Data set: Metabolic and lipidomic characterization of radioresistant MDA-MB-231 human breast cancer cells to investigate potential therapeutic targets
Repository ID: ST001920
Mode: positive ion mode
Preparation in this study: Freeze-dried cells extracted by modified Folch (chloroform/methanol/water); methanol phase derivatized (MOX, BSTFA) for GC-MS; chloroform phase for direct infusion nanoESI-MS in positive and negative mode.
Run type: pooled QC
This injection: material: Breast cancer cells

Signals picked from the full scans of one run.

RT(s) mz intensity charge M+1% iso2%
100 798.2 1.7e4 - - -
100 746.4 2.8e4 - - -
100 796.6 2.0e4 - - -
100 677.4 1.8e4 - - -
100 610.0 3.6e4 - - -
100 768.4 3.3e4 1 51 -
100 1042.4 1.8e4 - - -
100 484.9 1.8e4 - - -
100 1038.1 1.7e4 - - -
100 814.5 2.0e4 - - -
100 734.0 2.0e4 - - -
100 799.0 1.9e4 - - -
100 610.0 3.4e4 - - -
100 627.1 2.8e4 - - -
100 531.8 2.7e4 - - -
100 1008.8 2.7e4 - - -
100 611.6 2.2e4 - - -
100 685.2 2.1e4 - - -
100 783.9 2.0e4 - - -
100 769.4 1.9e4 - - -
100 777.2 1.7e4 - - -
100 758.1 3.1e4 - - -
100 790.2 2.3e4 - - -
100 831.6 2.0e4 - - -
100 1046.1 1.8e4 - - -
101 704.8 2.2e4 - - -
101 824.5 2.1e4 1 84 -
101 590.9 2.1e4 - - -
101 776.5 2.0e4 1 75 -
101 704.2 1.9e4 - - -
101 730.5 1.8e4 - - -
101 578.4 3.1e4 - - -
101 815.1 2.8e4 - - -
101 775.1 2.2e4 - - -
101 834.2 2.1e4 - - -
101 623.8 2.0e4 - - -
101 1038.2 1.9e4 - - -
101 812.7 1.9e4 1 72 -
101 629.0 1.8e4 - - -
101 827.2 1.8e4 - - -
101 592.6 3.2e4 - - -
101 808.8 2.9e4 - - -
101 625.2 2.6e4 - - -
101 792.5 2.2e4 - - -
101 680.0 1.7e4 1 67 -
101 576.5 2.8e4 - - -
101 790.7 2.2e4 - - -
101 1168.3 2.1e4 - - -
101 641.7 2.1e4 - - -
101 836.0 2.0e4 - - -
101 626.0 1.9e4 - - -
101 810.9 1.9e4 - - -
101 688.0 1.9e4 - - -
101 600.9 2.7e4 - - -
101 774.4 2.4e4 - - -
101 1035.1 2.4e4 1 99 -
101 816.4 2.3e4 - - -
101 805.5 2.3e4 - - -
101 623.0 2.0e4 - - -
101 627.7 2.0e4 - - -
101 791.1 2.0e4 - - -
101 772.9 2.0e4 - - -
101 833.8 2.0e4 - - -
101 686.0 1.9e4 - - -
101 721.0 1.8e4 - - -
101 508.7 3.3e4 - - -
101 504.6 2.0e4 - - -
101 772.6 1.9e4 - - -
101 759.1 3.7e4 - - -
101 562.8 2.5e4 - - -
101 777.2 2.4e4 - - -
101 748.5 2.2e4 - - -
101 733.1 2.0e4 - - -
102 563.3 3.7e4 - - -
102 804.9 2.7e4 - - -
102 684.0 2.5e4 - - -
102 523.0 1.9e4 - - -
102 596.8 1.8e4 - - -
102 744.4 2.3e4 - - -
102 795.5 2.2e4 - - -
102 747.9 1.8e4 - - -
102 762.4 3.4e4 - - -
102 592.6 3.2e4 - - -
102 685.0 2.2e4 - - -
102 824.6 2.0e4 - - -
102 599.0 2.4e4 - - -
102 624.7 2.1e4 - - -
102 783.4 2.1e4 - - -
102 1057.8 2.1e4 - - -
102 986.4 2.0e4 1 51 -
102 808.4 1.9e4 - - -
102 815.1 1.8e4 - - -
102 986.7 1.8e4 1 59 -
102 595.2 3.4e4 - - -
102 610.0 2.9e4 - - -
102 1036.1 2.5e4 1 95 -
102 762.8 2.3e4 - - -
102 934.1 1.9e4 - - -
102 1039.8 1.7e4 1 102 -
102 844.1 2.0e4 1 63 -
102 1042.7 1.7e4 - - -
102 533.2 1.7e4 - - -
103 734.6 2.7e4 - - -
103 522.5 2.4e4 - - -
103 537.2 2.0e4 - - -
103 617.4 1.8e4 - - -
103 628.2 1.8e4 - - -
103 627.1 2.5e4 - - -
103 774.7 2.4e4 - - -
103 640.0 1.8e4 - - -
103 643.3 1.7e4 - - -
103 816.8 3.5e4 - - -
103 616.8 2.3e4 - - -
103 832.7 2.0e4 - - -
103 784.7 2.9e4 - - -
103 600.0 1.7e4 - - -
103 609.0 3.3e4 - - -
103 611.8 2.7e4 - - -
103 824.0 2.1e4 - - -
103 730.5 2.0e4 - - -
103 794.5 2.0e4 - - -
103 782.6 2.9e4 - - -
103 616.2 2.0e4 - - -
103 687.4 1.8e4 - - -
103 797.6 1.8e4 - - -
103 532.2 3.4e4 1 40 -
103 762.4 2.7e4 - - -
103 747.5 1.9e4 1 77 -
103 508.7 2.6e4 - - -
103 782.9 2.6e4 - - -
103 562.6 2.5e4 - - -
103 718.6 2.4e4 1 72 -
103 703.5 2.4e4 - - -
103 895.8 2.4e4 1 57 -
103 613.0 2.3e4 - - -
103 831.7 2.3e4 - - -
103 1032.7 1.9e4 - - -
103 1035.3 1.8e4 - - -
104 592.9 3.6e4 - - -
104 600.4 1.9e4 - - -
104 842.8 1.8e4 - - -
104 611.3 2.2e4 - - -
104 671.2 1.8e4 - - -
104 985.6 2.7e4 - - -
104 721.4 2.4e4 - - -
104 814.6 2.3e4 - - -
104 834.5 2.2e4 - - -
104 684.2 2.2e4 - - -
104 522.7 2.1e4 - - -
104 809.0 2.0e4 1 78 -
104 564.1 2.8e4 - - -
104 746.4 2.6e4 1 69 -
104 768.5 2.4e4 1 70 -
104 895.7 2.2e4 - - -
104 831.8 2.1e4 - - -
104 734.7 3.2e4 - - -
104 986.0 2.2e4 - - -
104 774.8 2.2e4 - - -
104 828.1 2.0e4 - - -
104 590.8 1.9e4 - - -
104 826.0 1.9e4 - - -
104 824.1 1.8e4 - - -
104 1169.7 1.7e4 - - -
104 680.1 2.3e4 1 62 -
104 791.3 2.2e4 - - -
104 791.0 2.1e4 - - -
104 706.6 2.1e4 - - -
104 564.2 3.2e4 - - -
104 808.6 2.7e4 - - -
104 631.0 2.2e4 - - -
104 642.3 2.2e4 - - -
104 734.3 2.2e4 - - -
104 615.6 2.1e4 - - -
104 796.3 2.0e4 - - -
104 795.7 2.0e4 - - -
105 1009.1 2.6e4 - - -
105 562.5 2.5e4 - - -
105 748.5 2.4e4 - - -
105 782.9 2.3e4 - - -
105 703.3 2.1e4 - - -
105 564.5 2.0e4 - - -
105 504.6 1.9e4 - - -
105 1041.6 1.8e4 - - -
105 808.7 2.4e4 - - -
105 985.1 2.2e4 - - -
105 617.0 2.0e4 - - -
105 596.8 1.9e4 - - -
105 798.3 1.8e4 - - -
105 704.5 1.8e4 - - -
105 816.4 2.5e4 - - -
105 640.6 1.9e4 - - -
105 624.4 1.8e4 - - -
105 820.1 3.7e4 1 62 -
105 606.6 2.0e4 - - -
105 708.0 1.7e4 - - -
105 733.6 3.1e4 - - -
105 626.9 2.8e4 - - -
105 593.8 2.6e4 - - -
105 703.5 2.4e4 - - -
105 606.8 2.2e4 - - -
105 531.9 2.2e4 - - -
105 813.9 1.9e4 - - -
105 1039.1 1.9e4 - - -
105 1033.1 1.9e4 - - -
105 795.8 1.8e4 - - -
105 622.7 1.8e4 - - -
105 800.2 3.5e4 - - -
105 774.9 2.8e4 - - -
105 615.0 2.7e4 - - -
105 895.4 2.5e4 - - -
105 835.0 2.2e4 - - -
105 783.8 2.0e4 - - -
105 1169.4 2.0e4 - - -
105 1034.8 1.9e4 - - -
105 778.0 1.9e4 - - -
105 596.9 1.9e4 - - -
105 1039.8 1.7e4 - - -
105 595.1 3.7e4 1 49 -
105 808.4 2.5e4 - - -
105 814.8 2.5e4 - - -
105 772.5 2.0e4 - - -
105 565.2 2.0e4 - - -
105 746.1 1.9e4 - - -
105 1036.5 2.8e4 1 82 -
105 576.6 2.5e4 - - -
105 1036.1 2.4e4 - - -
105 811.5 1.8e4 - - -
106 757.9 2.1e4 - - -
106 564.9 1.9e4 - - -
106 1009.6 3.2e4 - - -
106 616.0 1.9e4 - - -
106 792.0 1.8e4 - - -
106 606.9 2.1e4 - - -
106 1053.6 1.9e4 - - -
106 813.4 1.8e4 - - -
106 579.3 2.3e4 - - -
106 748.4 2.0e4 - - -
106 508.7 2.9e4 - - -
106 832.1 2.3e4 - - -
106 626.1 2.2e4 - - -
106 687.5 1.9e4 1 61 -
106 774.6 2.6e4 - - -
106 985.2 2.2e4 - - -
106 734.5 3.2e4 - - -
106 686.2 1.8e4 - - -
106 612.1 3.1e4 - - -
106 834.1 2.2e4 - - -
106 703.7 2.1e4 - - -
106 794.5 1.9e4 - - -
106 630.7 1.8e4 - - -
106 606.2 1.8e4 - - -
107 895.6 2.9e4 - - -
107 823.1 2.4e4 - - -
107 685.0 2.4e4 - - -
107 810.4 2.3e4 - - -
107 640.8 2.0e4 - - -
107 1034.3 2.0e4 - - -
107 831.4 2.0e4 - - -
107 778.5 1.9e4 - - -
107 763.9 1.8e4 - - -
107 762.2 3.2e4 - - -
107 746.6 2.9e4 - - -
107 796.7 2.4e4 - - -
107 797.1 2.1e4 - - -
107 776.3 2.0e4 - - -
107 833.6 2.0e4 - - -
107 522.3 2.0e4 - - -
107 824.9 2.0e4 - - -
107 792.3 1.9e4 - - -
107 610.3 2.9e4 - - -
107 812.5 2.0e4 - - -
107 805.2 2.9e4 - - -
107 782.5 2.4e4 - - -
107 627.0 2.2e4 - - -
107 895.2 2.0e4 - - -
107 631.2 2.0e4 - - -
107 769.4 1.8e4 - - -
107 985.2 2.3e4 - - -
107 775.3 2.3e4 - - -
107 811.6 2.1e4 - - -
107 575.9 2.1e4 - - -
107 752.6 2.0e4 - - -
107 721.3 2.6e4 - - -
107 576.2 2.6e4 - - -
107 684.1 2.2e4 - - -
107 1037.0 1.9e4 - - -
107 805.6 2.0e4 - - -
107 623.0 1.8e4 - - -
107 813.2 1.8e4 - - -
107 792.7 1.8e4 - - -
107 770.5 1.9e4 - - -
108 1014.3 2.6e4 - - -
108 598.3 1.8e4 - - -
108 835.3 1.8e4 - - -
108 537.0 1.8e4 - - -
108 721.5 2.0e4 - - -
108 718.6 2.0e4 - - -
108 633.0 1.9e4 - - -
108 1035.1 1.8e4 - - -
108 759.2 3.2e4 - - -
108 615.1 3.1e4 - - -
108 576.6 3.0e4 - - -
108 816.8 2.9e4 - - -
108 624.9 2.5e4 - - -
108 683.9 2.2e4 - - -
108 720.9 2.7e4 - - -
108 592.3 2.3e4 - - -
108 685.2 1.9e4 - - -
108 564.5 1.8e4 - - -
108 706.5 1.8e4 - - -
108 850.0 1.7e4 - - -
108 896.0 2.5e4 - - -
108 777.0 2.3e4 - - -
108 812.3 1.8e4 1 76 -
108 622.6 1.8e4 - - -
108 783.5 2.8e4 - - -
108 839.4 1.9e4 - - -
108 830.0 1.8e4 1 80 -
108 821.1 2.6e4 - - -
108 639.8 1.7e4 - - -
109 579.7 2.3e4 - - -
109 508.8 2.3e4 - - -
109 985.5 2.0e4 - - -
109 812.8 1.8e4 - - -
109 806.9 1.8e4 - - -
109 790.0 3.0e4 - - -
109 626.9 2.4e4 - - -
109 896.8 1.9e4 - - -
109 783.4 1.8e4 - - -
109 504.6 1.7e4 - - -
109 784.6 3.7e4 - - -
109 613.0 3.1e4 - - -
109 834.9 2.3e4 1 59 -
109 896.6 2.3e4 - - -
109 808.6 2.2e4 - - -
109 625.4 2.1e4 - - -
109 607.2 2.0e4 - - -
109 827.4 2.0e4 - - -
109 484.9 1.9e4 - - -
109 537.2 1.9e4 - - -
109 843.2 1.8e4 - - -
109 1040.5 1.8e4 - - -
109 600.9 1.7e4 - - -
109 665.3 1.7e4 - - -
109 670.6 1.7e4 - - -
109 577.9 3.2e4 - - -
109 508.6 2.8e4 1 52 -
109 1035.7 2.1e4 - - -
109 796.5 2.0e4 - - -
109 776.9 2.0e4 - - -
109 735.5 1.9e4 - - -
109 687.1 1.8e4 - - -
109 826.5 1.7e4 - - -
109 785.3 3.4e4 - - -
109 768.7 3.0e4 - - -
109 985.2 2.3e4 - - -
109 834.1 2.1e4 - - -
109 746.5 3.2e4 - - -
109 706.5 2.5e4 1 66 -
109 608.2 2.5e4 - - -
109 823.7 2.1e4 - - -
109 703.4 2.0e4 - - -
109 798.0 2.0e4 - - -
109 799.9 1.9e4 - - -
109 786.0 3.4e4 - - -
109 591.0 2.4e4 - - -
109 687.4 1.9e4 - - -
109 580.6 1.7e4 - - -
109 594.1 2.9e4 - - -
109 626.5 2.3e4 - - -
109 810.5 2.2e4 - - -
109 833.3 2.1e4 - - -
109 825.0 2.0e4 - - -
109 632.8 2.0e4 - - -
110 522.6 2.7e4 - - -
110 798.6 2.4e4 - - -
110 575.7 1.9e4 - - -
110 774.1 1.9e4 - - -
110 894.5 1.8e4 - - -
110 1014.7 1.7e4 - - -
110 564.3 2.7e4 - - -
110 579.2 2.7e4 - - -
110 752.4 2.1e4 - - -
110 641.1 2.0e4 - - -
110 616.0 1.9e4 - - -
110 670.7 1.7e4 - - -
110 1034.8 3.2e4 - - -
110 746.5 3.1e4 - - -
110 599.0 2.2e4 - - -
110 809.0 2.1e4 - - -
110 792.4 1.9e4 - - -
110 842.9 1.9e4 - - -
110 759.3 2.5e4 - - -
110 746.9 2.5e4 - - -
110 719.4 1.8e4 - - -
110 794.5 1.8e4 - - -
110 523.1 2.2e4 - - -
110 640.8 2.1e4 - - -
110 812.8 1.7e4 - - -
110 768.4 2.7e4 1 68 -
